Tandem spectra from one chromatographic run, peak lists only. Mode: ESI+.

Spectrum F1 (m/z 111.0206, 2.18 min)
major, 30-100%:
88.005
moderate, 10-30%:
79.000 97.010
minor, 0-10%:
55.055 56.966 57.935 70.013 79.019 83.061 106.004

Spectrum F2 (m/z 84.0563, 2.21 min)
major, 30-100%:
84.056
moderate, 10-30%:
56.050
minor, 0-10%:
54.900 72.029

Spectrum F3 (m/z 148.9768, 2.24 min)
major, 30-100%:
84.960 121.029
moderate, 10-30%:
77.052 84.058

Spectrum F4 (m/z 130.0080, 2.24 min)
major, 30-100%:
78.998 97.008 120.024
minor, 0-10%:
68.953 74.097 88.953 88.991 102.014 102.022 130.008

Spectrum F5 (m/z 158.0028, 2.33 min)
major, 30-100%:
106.992 111.969 125.003
moderate, 10-30%:
78.998 97.008 129.979
minor, 0-10%:
70.942 95.974 139.963 158.003

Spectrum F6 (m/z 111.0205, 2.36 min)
major, 30-100%:
88.005
moderate, 10-30%:
79.000 97.010
minor, 0-10%:
56.965 79.019 101.026 101.978

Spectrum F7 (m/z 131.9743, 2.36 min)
major, 30-100%:
99.004 122.020
moderate, 10-30%:
104.009
minor, 0-10%:
72.938 78.998 80.993 88.014 90.904 97.008 113.964

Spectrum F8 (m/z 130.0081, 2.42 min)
major, 30-100%:
97.008
moderate, 10-30%:
78.998 120.024
minor, 0-10%:
68.953 84.012 88.953 102.014 102.022 125.003 130.008

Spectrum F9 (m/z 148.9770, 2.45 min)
major, 30-100%:
84.960 121.029
moderate, 10-30%:
77.088 95.021

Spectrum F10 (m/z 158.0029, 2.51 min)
major, 30-100%:
106.992 111.969 125.003
moderate, 10-30%:
78.998 95.974 97.008 129.979
minor, 0-10%:
70.943 139.963 158.003

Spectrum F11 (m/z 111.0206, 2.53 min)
major, 30-100%:
88.005
moderate, 10-30%:
97.010
minor, 0-10%:
56.966 79.000 79.019 83.061 93.070 106.004

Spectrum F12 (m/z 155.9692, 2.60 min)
major, 30-100%:
106.992 111.969 125.003
moderate, 10-30%:
70.942 78.998 95.974 97.008 129.979 139.963
minor, 0-10%:
88.953

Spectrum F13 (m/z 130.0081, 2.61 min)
major, 30-100%:
78.998 97.008 120.024
moderate, 10-30%:
130.008
minor, 0-10%:
68.953 70.980 74.097 88.953

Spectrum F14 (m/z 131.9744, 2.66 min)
major, 30-100%:
99.004 122.020
moderate, 10-30%:
80.993 90.904 104.009
minor, 0-10%:
72.938 74.888 88.014 99.970 115.992

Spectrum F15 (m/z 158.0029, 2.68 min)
major, 30-100%:
106.992 111.969 125.003
moderate, 10-30%:
70.942 95.974 97.008 129.979 139.964
minor, 0-10%:
78.998 88.953

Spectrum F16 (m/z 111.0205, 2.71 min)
major, 30-100%:
88.005
moderate, 10-30%:
79.000 79.019 97.010
minor, 0-10%:
56.966 60.045 70.013 101.026 106.005

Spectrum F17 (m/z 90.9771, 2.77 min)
major, 30-100%:
56.966
moderate, 10-30%:
70.013 79.019
minor, 0-10%:
72.938 73.047

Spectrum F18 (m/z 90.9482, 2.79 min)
major, 30-100%:
56.966
moderate, 10-30%:
79.018
minor, 0-10%:
68.012 70.013 72.938 73.048 90.948

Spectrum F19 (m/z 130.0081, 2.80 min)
major, 30-100%:
97.008 120.024
moderate, 10-30%:
78.998
minor, 0-10%:
68.953 72.082 84.082 88.953 102.014 102.023 130.008

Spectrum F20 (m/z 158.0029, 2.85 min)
major, 30-100%:
106.992 111.969 125.003
moderate, 10-30%:
78.998 97.008 129.979
minor, 0-10%:
70.943 95.974 139.963 158.003

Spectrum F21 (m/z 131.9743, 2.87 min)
major, 30-100%:
99.004 122.020
moderate, 10-30%:
104.009
minor, 0-10%:
60.020 72.938 78.946 78.998 80.993 90.904 97.008

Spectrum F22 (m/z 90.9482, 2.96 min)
major, 30-100%:
56.966
moderate, 10-30%:
70.013 79.018
minor, 0-10%:
61.008 72.938 73.047 90.948

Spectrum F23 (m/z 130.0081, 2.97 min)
major, 30-100%:
78.998 97.008 120.024
moderate, 10-30%:
130.008
minor, 0-10%:
60.987 68.953 102.013 102.022 106.977 125.003

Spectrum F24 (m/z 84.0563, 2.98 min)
major, 30-100%:
84.056
moderate, 10-30%:
72.029
minor, 0-10%:
52.051 56.050

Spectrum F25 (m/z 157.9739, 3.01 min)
major, 30-100%:
106.992 111.969 125.003
moderate, 10-30%:
78.998 97.008
minor, 0-10%:
70.943 95.974 129.979 139.963 157.974

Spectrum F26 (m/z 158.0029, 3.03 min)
major, 30-100%:
106.992 111.969 125.003
moderate, 10-30%:
78.998 97.008
minor, 0-10%:
70.942 95.974 129.979 139.963 158.003

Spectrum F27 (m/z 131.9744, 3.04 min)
major, 30-100%:
99.004 122.020
moderate, 10-30%:
80.993 90.904 104.009
minor, 0-10%:
81.105 97.008 108.988 128.164

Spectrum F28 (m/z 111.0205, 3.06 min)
major, 30-100%:
88.005
moderate, 10-30%:
79.000 97.010
minor, 0-10%:
55.055 56.965 64.989 69.045 79.018 85.033 106.004

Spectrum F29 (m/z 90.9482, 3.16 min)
major, 30-100%:
56.966
moderate, 10-30%:
70.013 79.019
minor, 0-10%:
72.938 73.047 90.948

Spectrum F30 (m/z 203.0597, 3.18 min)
major, 30-100%:
184.970
moderate, 10-30%:
133.975 161.970 174.985
minor, 0-10%:
113.964 117.980 126.955 158.986 161.096 161.944

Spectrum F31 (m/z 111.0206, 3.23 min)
major, 30-100%:
88.005
moderate, 10-30%:
97.010
minor, 0-10%:
56.966 79.000 79.018

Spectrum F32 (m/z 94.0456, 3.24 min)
major, 30-100%:
62.025 71.030
minor, 0-10%:
80.035

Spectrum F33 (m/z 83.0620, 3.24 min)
major, 30-100%:
56.050 72.045 81.049
moderate, 10-30%:
66.045

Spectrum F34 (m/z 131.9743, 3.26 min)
major, 30-100%:
99.004 122.020
moderate, 10-30%:
90.904 104.009
minor, 0-10%:
59.062 80.993 97.008 118.131

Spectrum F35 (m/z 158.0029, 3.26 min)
major, 30-100%:
106.992 111.969 125.003
moderate, 10-30%:
78.998 95.974 97.008 129.979 139.963
minor, 0-10%:
70.943 88.953

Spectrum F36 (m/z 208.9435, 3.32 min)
major, 30-100%:
72.045 173.074 192.069 203.939 208.944
moderate, 10-30%:
120.048 138.058 185.928 185.970 191.085

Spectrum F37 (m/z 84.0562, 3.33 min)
major, 30-100%:
84.056
minor, 0-10%:
54.954 56.050

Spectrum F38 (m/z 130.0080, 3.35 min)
major, 30-100%:
78.998 97.008
moderate, 10-30%:
120.024
minor, 0-10%:
68.953 84.012 84.045 88.953 102.014 102.022 130.008

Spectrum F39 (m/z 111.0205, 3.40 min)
major, 30-100%:
88.005
moderate, 10-30%:
79.000 97.010
minor, 0-10%:
56.965 69.045 79.018 83.050 106.004

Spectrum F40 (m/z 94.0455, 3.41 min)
major, 30-100%:
62.024 71.030
minor, 0-10%:
80.035 82.014

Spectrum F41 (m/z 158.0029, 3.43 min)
major, 30-100%:
106.992 111.969 125.003
moderate, 10-30%:
78.998 97.008 129.979
minor, 0-10%:
70.942 95.974 135.023 139.964

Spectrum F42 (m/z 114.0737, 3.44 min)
major, 30-100%:
72.938 90.948
moderate, 10-30%:
73.047 91.058
minor, 0-10%:
69.071 79.055 91.001 96.082 108.959

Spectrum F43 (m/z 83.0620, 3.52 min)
major, 30-100%:
55.974 56.050 56.966 72.028

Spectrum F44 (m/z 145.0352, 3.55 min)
major, 30-100%:
122.020
moderate, 10-30%:
104.009 121.966
minor, 0-10%:
50.028 84.960 105.904

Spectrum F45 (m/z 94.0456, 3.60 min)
major, 30-100%:
62.024 71.030
minor, 0-10%:
53.019 80.035 82.014

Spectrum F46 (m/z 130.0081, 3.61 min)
major, 30-100%:
78.998 97.008 120.024
minor, 0-10%:
68.953 88.953 102.013 102.022 103.879 125.003 130.008

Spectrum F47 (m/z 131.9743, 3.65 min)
major, 30-100%:
99.004 122.020
moderate, 10-30%:
131.974
minor, 0-10%:
65.952 72.938 80.993 90.904 104.009 115.072 115.077

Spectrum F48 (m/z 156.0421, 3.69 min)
major, 30-100%:
156.042
moderate, 10-30%:
72.938 74.097 113.964 128.020 130.063
minor, 0-10%:
100.025 110.009 114.964 132.959

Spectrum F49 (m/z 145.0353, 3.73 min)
major, 30-100%:
122.020
moderate, 10-30%:
84.961 104.009 121.966
minor, 0-10%:
61.902 75.027 93.037 127.095

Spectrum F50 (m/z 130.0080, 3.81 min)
major, 30-100%:
78.998 97.008 120.024
minor, 0-10%:
68.953 88.953 102.013 102.022 106.992 125.003 130.008

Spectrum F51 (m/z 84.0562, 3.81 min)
major, 30-100%:
84.056
minor, 0-10%:
56.050 69.943

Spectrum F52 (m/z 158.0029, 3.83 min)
major, 30-100%:
106.992 111.969 125.003
moderate, 10-30%:
70.943 97.008 129.979
minor, 0-10%:
78.998 88.953 95.974 139.963

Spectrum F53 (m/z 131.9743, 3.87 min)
major, 30-100%:
99.004 122.019
moderate, 10-30%:
90.904 104.009
minor, 0-10%:
60.987 72.938 78.998 80.993 105.965 131.974

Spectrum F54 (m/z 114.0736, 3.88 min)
major, 30-100%:
72.938 90.948
moderate, 10-30%:
73.047 91.058
minor, 0-10%:
79.055 96.081 108.959

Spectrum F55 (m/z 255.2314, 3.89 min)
major, 30-100%:
213.923
moderate, 10-30%:
183.912 231.933 236.938
minor, 0-10%:
55.935 169.933 185.928 195.912 201.923 255.231

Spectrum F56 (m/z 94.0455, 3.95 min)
major, 30-100%:
62.025 71.030
minor, 0-10%:
80.035 82.015

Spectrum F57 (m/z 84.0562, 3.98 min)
major, 30-100%:
84.056
moderate, 10-30%:
56.050
minor, 0-10%:
57.941 64.912

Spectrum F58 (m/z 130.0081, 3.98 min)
major, 30-100%:
78.998 97.008 120.024
minor, 0-10%:
68.953 88.953 88.991 102.013 106.992 125.003 130.008

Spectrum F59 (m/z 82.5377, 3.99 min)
major, 30-100%:
71.030
moderate, 10-30%:
62.025
minor, 0-10%:
51.000 52.967

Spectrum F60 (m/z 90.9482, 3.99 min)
major, 30-100%:
56.966
moderate, 10-30%:
70.013 79.018
minor, 0-10%:
72.938 73.047 90.948

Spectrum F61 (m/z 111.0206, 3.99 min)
major, 30-100%:
88.005
moderate, 10-30%:
79.000 97.010
minor, 0-10%:
56.965 60.045 72.044 79.018

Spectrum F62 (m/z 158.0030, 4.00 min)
major, 30-100%:
106.992 111.969 125.003
moderate, 10-30%:
78.998 97.008 129.979
minor, 0-10%:
70.942 95.974 139.963 158.003

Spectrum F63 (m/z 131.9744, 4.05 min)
major, 30-100%:
99.004 122.020
moderate, 10-30%:
90.904 104.009
minor, 0-10%:
78.998 80.993 86.097 88.014 97.008 131.975

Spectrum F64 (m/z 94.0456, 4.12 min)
major, 30-100%:
71.030
moderate, 10-30%:
62.025
minor, 0-10%:
80.035

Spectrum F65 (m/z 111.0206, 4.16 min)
major, 30-100%:
88.005
moderate, 10-30%:
79.000 97.010
minor, 0-10%:
55.055 56.966 60.045 79.019 83.061 94.951

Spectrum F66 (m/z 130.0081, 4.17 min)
major, 30-100%:
78.998 97.008
moderate, 10-30%:
120.024
minor, 0-10%:
68.953 88.953 102.013 102.022 107.001 125.003 130.008

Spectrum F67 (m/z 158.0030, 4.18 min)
major, 30-100%:
106.992 111.969 125.003
moderate, 10-30%:
78.998 97.008 129.979
minor, 0-10%:
70.942 95.974 139.963 158.003

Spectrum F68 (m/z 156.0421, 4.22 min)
major, 30-100%:
156.042
moderate, 10-30%:
100.025 128.019
minor, 0-10%:
74.097 110.009 113.964 114.964 114.968 118.035 130.063

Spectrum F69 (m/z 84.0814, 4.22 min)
major, 30-100%:
56.050 84.081
moderate, 10-30%:
55.933 57.056 57.071 67.055

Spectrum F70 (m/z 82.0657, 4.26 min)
major, 30-100%:
53.003 62.025 71.030
moderate, 10-30%:
53.998 82.066
minor, 0-10%:
54.011 56.085 67.990 76.991

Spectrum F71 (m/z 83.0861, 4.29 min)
major, 30-100%:
55.055
moderate, 10-30%:
83.086

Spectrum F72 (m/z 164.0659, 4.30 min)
major, 30-100%:
122.020
moderate, 10-30%:
84.960 119.975
minor, 0-10%:
85.964 104.009 116.952 117.960 118.968 128.020 146.030

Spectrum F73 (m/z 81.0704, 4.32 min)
major, 30-100%:
79.055 81.071
moderate, 10-30%:
53.039
minor, 0-10%:
65.039 66.047

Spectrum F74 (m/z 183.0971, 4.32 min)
major, 30-100%:
99.004 113.964 141.959
moderate, 10-30%:
72.938 97.969 131.974 159.969
minor, 0-10%:
56.943 80.993 90.948

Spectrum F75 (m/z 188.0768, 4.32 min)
major, 30-100%:
86.993 105.004 128.020 146.030 147.050
moderate, 10-30%:
68.983 100.025 110.009 113.964 165.061

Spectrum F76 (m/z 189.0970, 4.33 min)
major, 30-100%:
86.993 105.004 147.050
moderate, 10-30%:
68.983 123.014 165.061
minor, 0-10%:
106.004 121.973 129.020 148.052

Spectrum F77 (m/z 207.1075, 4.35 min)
major, 30-100%:
86.993 105.004 147.050
moderate, 10-30%:
118.943 165.061
minor, 0-10%:
68.983 84.960 123.014 129.040 136.953

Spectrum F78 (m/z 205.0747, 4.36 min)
major, 30-100%:
84.960
moderate, 10-30%:
102.971 118.943 136.953 163.028
minor, 0-10%:
74.953 90.948 145.017 145.035 187.082

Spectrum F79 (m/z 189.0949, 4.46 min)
major, 30-100%:
84.960 86.993 87.994 88.953 105.004 106.004 148.051
moderate, 10-30%:
125.987 130.017 143.997

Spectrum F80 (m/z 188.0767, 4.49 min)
major, 30-100%:
86.993 105.004 128.020 146.030 147.050
moderate, 10-30%:
68.983 100.025 110.009 113.964 165.061

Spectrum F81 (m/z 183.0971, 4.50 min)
major, 30-100%:
99.004 113.964
moderate, 10-30%:
97.969 131.974 141.959 159.969
minor, 0-10%:
56.943 72.938 80.993 90.948

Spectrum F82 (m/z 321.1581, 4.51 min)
major, 30-100%:
203.059 221.070
moderate, 10-30%:
194.944
minor, 0-10%:
84.960 106.906 134.865

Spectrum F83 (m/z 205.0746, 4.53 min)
major, 30-100%:
84.960
moderate, 10-30%:
102.971 118.943 136.953 163.028
minor, 0-10%:
74.954 90.948 145.017 145.035 187.082

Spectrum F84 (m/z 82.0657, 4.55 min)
major, 30-100%:
53.003
moderate, 10-30%:
53.998 67.990 80.058 82.066

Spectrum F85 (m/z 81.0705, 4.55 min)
major, 30-100%:
79.055 81.070
moderate, 10-30%:
53.039
minor, 0-10%:
66.047

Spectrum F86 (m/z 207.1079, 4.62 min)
major, 30-100%:
86.993 105.004 147.050
moderate, 10-30%:
165.061
minor, 0-10%:
68.983 84.960 118.943 123.014 129.040 136.953

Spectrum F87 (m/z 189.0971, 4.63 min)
major, 30-100%:
86.993 105.004 147.050
moderate, 10-30%:
123.014 165.061
minor, 0-10%:
68.983 106.004 121.973 129.020 129.040

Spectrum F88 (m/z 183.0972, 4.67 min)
major, 30-100%:
99.004 113.964
moderate, 10-30%:
72.938 97.969 131.975 141.959 159.969
minor, 0-10%:
56.943 80.993 90.948

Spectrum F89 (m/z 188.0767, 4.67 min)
major, 30-100%:
86.993 105.004 128.020 146.030 147.050
moderate, 10-30%:
100.025 110.009 113.964 165.061
minor, 0-10%:
118.035

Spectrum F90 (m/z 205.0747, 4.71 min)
major, 30-100%:
84.960
moderate, 10-30%:
102.971 118.943 136.953 163.028 187.081
minor, 0-10%:
74.953 90.948 145.035 186.965

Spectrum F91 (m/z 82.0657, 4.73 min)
major, 30-100%:
53.003
moderate, 10-30%:
53.998 67.990 82.066
minor, 0-10%:
78.010 80.058

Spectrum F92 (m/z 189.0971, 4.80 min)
major, 30-100%:
86.993 105.004 147.050
moderate, 10-30%:
68.983 123.014 165.061
minor, 0-10%:
106.005 118.950 121.973 129.021

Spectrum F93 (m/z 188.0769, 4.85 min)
major, 30-100%:
86.993 105.004 128.020 146.030 147.050
moderate, 10-30%:
68.983 110.009 113.964 118.035 165.061

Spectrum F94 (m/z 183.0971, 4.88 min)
major, 30-100%:
99.004 113.964 141.959
moderate, 10-30%:
72.938 97.969 131.974 159.969
minor, 0-10%:
56.943 80.993 90.948

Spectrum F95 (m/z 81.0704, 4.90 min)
major, 30-100%:
79.055 81.071
moderate, 10-30%:
53.039
minor, 0-10%:
63.793 69.680 76.486 77.695

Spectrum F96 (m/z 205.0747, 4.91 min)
major, 30-100%:
84.960 118.943
moderate, 10-30%:
102.971 136.953 163.028 187.082
minor, 0-10%:
74.953 90.948 105.004 145.035

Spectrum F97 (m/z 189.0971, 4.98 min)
major, 30-100%:
86.993 105.004 147.050
moderate, 10-30%:
68.983 123.014 165.061
minor, 0-10%:
106.005 121.973 129.021 165.962

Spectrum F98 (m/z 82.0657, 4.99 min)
major, 30-100%:
53.003
moderate, 10-30%:
53.998 67.990 82.066
minor, 0-10%:
71.913 80.058

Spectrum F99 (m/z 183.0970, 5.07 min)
major, 30-100%:
99.004 113.964 141.959 159.969
moderate, 10-30%:
72.938 97.969 131.974
minor, 0-10%:
80.993 90.948 164.970

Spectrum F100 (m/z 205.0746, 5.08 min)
major, 30-100%:
84.960 118.943 136.953
moderate, 10-30%:
74.953 90.948 102.971 163.028 187.082
minor, 0-10%:
105.004 186.965

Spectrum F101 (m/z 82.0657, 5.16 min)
major, 30-100%:
53.003
moderate, 10-30%:
53.998 67.990 82.066
minor, 0-10%:
78.009 80.058

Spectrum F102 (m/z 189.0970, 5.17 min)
major, 30-100%:
86.993 105.004 147.050
moderate, 10-30%:
68.983 121.973 123.014 165.061
minor, 0-10%:
118.949 147.031 148.051

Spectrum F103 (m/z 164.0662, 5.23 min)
major, 30-100%:
122.019
moderate, 10-30%:
84.960 116.952 118.968 119.975 146.030
minor, 0-10%:
55.935 104.009 117.960 128.020

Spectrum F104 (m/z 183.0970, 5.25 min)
major, 30-100%:
99.004 113.964 141.959
moderate, 10-30%:
72.938 97.969 131.974 159.969
minor, 0-10%:
80.993 90.948 164.970

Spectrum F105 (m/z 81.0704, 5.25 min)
major, 30-100%:
79.055 81.071
moderate, 10-30%:
53.039
minor, 0-10%:
75.951

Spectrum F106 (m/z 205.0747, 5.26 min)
major, 30-100%:
84.960 118.943 136.953 187.082
moderate, 10-30%:
90.948 102.971 105.004 128.951 163.028 186.965

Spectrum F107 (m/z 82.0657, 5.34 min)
major, 30-100%:
53.003
moderate, 10-30%:
53.998 67.990 82.066
minor, 0-10%:
56.894 59.948

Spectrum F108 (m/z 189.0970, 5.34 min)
major, 30-100%:
86.993 105.004 147.050
moderate, 10-30%:
68.983 121.973 123.014 147.032 165.061
minor, 0-10%:
84.960 129.020

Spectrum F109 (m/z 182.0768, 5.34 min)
major, 30-100%:
140.030 163.940
moderate, 10-30%:
55.935 84.960 96.972 105.935 112.967 135.946
minor, 0-10%:
122.020 153.956

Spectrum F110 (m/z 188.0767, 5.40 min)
major, 30-100%:
86.993 105.004 113.964 128.020 146.030 147.050
moderate, 10-30%:
110.009 118.035 141.958 165.060

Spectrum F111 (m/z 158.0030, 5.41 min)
major, 30-100%:
106.992 111.969 125.003 129.979
moderate, 10-30%:
70.942 95.974 97.008 125.985 139.963
minor, 0-10%:
88.953

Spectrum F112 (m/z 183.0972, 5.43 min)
major, 30-100%:
99.004 113.964 141.959
moderate, 10-30%:
97.969 131.974 159.969
minor, 0-10%:
56.943 72.938 90.948 164.970

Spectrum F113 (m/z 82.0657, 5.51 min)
major, 30-100%:
53.003
moderate, 10-30%:
53.998 82.066
minor, 0-10%:
50.911 65.088 67.990

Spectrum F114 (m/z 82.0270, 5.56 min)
major, 30-100%:
53.003
moderate, 10-30%:
53.998
minor, 0-10%:
52.019 67.990 68.968 71.030 80.058

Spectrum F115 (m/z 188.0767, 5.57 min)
major, 30-100%:
86.993 105.004 113.964 128.020 146.030 147.050
moderate, 10-30%:
100.025 118.035 141.959 165.061

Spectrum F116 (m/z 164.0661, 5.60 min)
major, 30-100%:
119.975 122.020 146.030
moderate, 10-30%:
55.935 84.960 116.952 118.968 128.019
minor, 0-10%:
117.960 118.035

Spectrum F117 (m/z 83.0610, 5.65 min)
major, 30-100%:
55.055
moderate, 10-30%:
83.061
minor, 0-10%:
53.003 53.039 71.030 72.029

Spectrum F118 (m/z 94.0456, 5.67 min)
major, 30-100%:
62.025 71.030
minor, 0-10%:
73.952 80.035

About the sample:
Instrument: Q Exactive
Sample: run type: blank; method: C18 reversed phase UPLC, positive mode, Q Exactive
Study: Massive Cotton pos gutcontent faeces
MassIVE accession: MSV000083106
